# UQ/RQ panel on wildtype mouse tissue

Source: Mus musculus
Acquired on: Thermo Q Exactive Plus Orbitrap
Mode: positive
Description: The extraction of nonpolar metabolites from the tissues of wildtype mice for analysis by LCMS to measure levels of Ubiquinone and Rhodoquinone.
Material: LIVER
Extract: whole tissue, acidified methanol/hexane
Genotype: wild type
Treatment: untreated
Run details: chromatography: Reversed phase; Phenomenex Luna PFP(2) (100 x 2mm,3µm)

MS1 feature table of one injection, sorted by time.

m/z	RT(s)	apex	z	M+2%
648.582	275	2.1e4	-	-
882.666	276	2.7e4	-	-
862.751	276	1.7e4	-	-
824.718	276	1.7e4	-	-
662.598	277	4.0e4	-	-
960.776	277	3.9e4	-	-
663.589	277	2.7e4	-	-
798.676	277	2.1e4	-	-
850.740	277	2.5e4	-	-
661.507	277	1.7e4	-	-
780.678	278	2.0e4	-	-
715.609	278	2.0e4	-	-
901.688	278	1.9e4	-	-
650.620	278	1.7e4	-	-
626.597	278	1.7e4	-	-
615.494	278	4.3e4	-	-
631.473	278	3.6e4	-	-
822.721	278	3.4e4	-	-
621.974	278	3.1e4	2	-
642.512	278	3.0e4	-	-
688.626	278	2.8e4	-	-
864.739	278	2.7e4	-	-
728.613	278	2.6e4	-	-
634.981	278	2.0e4	1	-
721.634	278	2.0e4	-	-
901.704	278	1.9e4	-	-
881.666	279	3.9e4	-	-
722.657	279	2.5e4	-	-
804.543	279	2.2e4	-	-
660.484	279	2.2e4	-	-
801.599	279	2.0e4	-	-
746.656	279	1.9e4	-	-
677.478	279	1.8e4	-	-
969.749	280	2.1e4	-	-
735.540	280	1.7e4	-	-
676.614	280	4.2e4	-	-
866.693	280	3.7e4	-	-
629.567	280	3.3e4	-	-
671.460	280	3.3e4	-	-
899.720	280	3.1e4	-	-
669.433	280	3.0e4	-	-
951.697	280	2.8e4	-	-
843.701	280	2.7e4	-	-
928.710	280	2.5e4	-	-
675.501	280	2.2e4	-	-
619.436	280	2.2e4	-	-
949.684	280	2.2e4	-	-
645.589	280	1.8e4	-	-
729.420	280	1.7e4	-	-
630.786	280	1.6e4	-	-
791.545	281	3.3e4	-	-
805.564	281	2.4e4	-	-
645.458	281	2.3e4	-	-
614.481	281	2.0e4	-	-
953.732	281	2.0e4	-	-
602.585	281	1.7e4	-	-
645.366	281	4.2e4	-	-
621.435	281	3.2e4	-	-
855.653	281	2.3e4	-	-
749.534	281	2.2e4	-	-
600.604	281	2.0e4	-	-
688.429	282	4.3e4	-	-
770.563	282	4.2e4	-	-
794.580	282	3.9e4	-	-
721.505	282	3.4e4	-	-
734.653	282	3.2e4	1	-
790.529	282	3.0e4	-	-
778.557	282	3.0e4	1	-
708.768	282	2.8e4	-	-
844.523	282	2.7e4	1	-
649.441	282	2.6e4	-	-
713.437	282	2.5e4	-	-
702.620	282	2.4e4	1	-
746.562	282	2.2e4	-	-
856.595	282	2.2e4	-	-
836.723	282	2.2e4	-	-
932.698	282	2.2e4	-	-
765.381	282	2.1e4	-	-
611.597	282	1.9e4	-	-
633.420	282	1.9e4	-	-
796.542	283	3.6e4	-	-
812.700	283	3.3e4	-	-
662.438	283	2.9e4	-	-
748.551	283	2.3e4	-	-
980.789	283	2.1e4	-	-
616.467	283	2.0e4	-	-
959.716	283	2.0e4	-	-
756.348	283	1.7e4	-	-
814.654	283	3.1e4	-	-
863.636	283	2.5e4	-	-
840.660	283	2.0e4	-	-
830.566	283	1.8e4	-	-
954.743	283	1.6e4	-	-
672.527	283	1.6e4	-	-
734.672	284	3.1e4	-	-
679.465	284	2.9e4	-	-
858.683	284	1.8e4	-	-
656.507	284	1.6e4	-	-
898.759	285	4.2e4	-	-
882.657	285	3.5e4	-	-
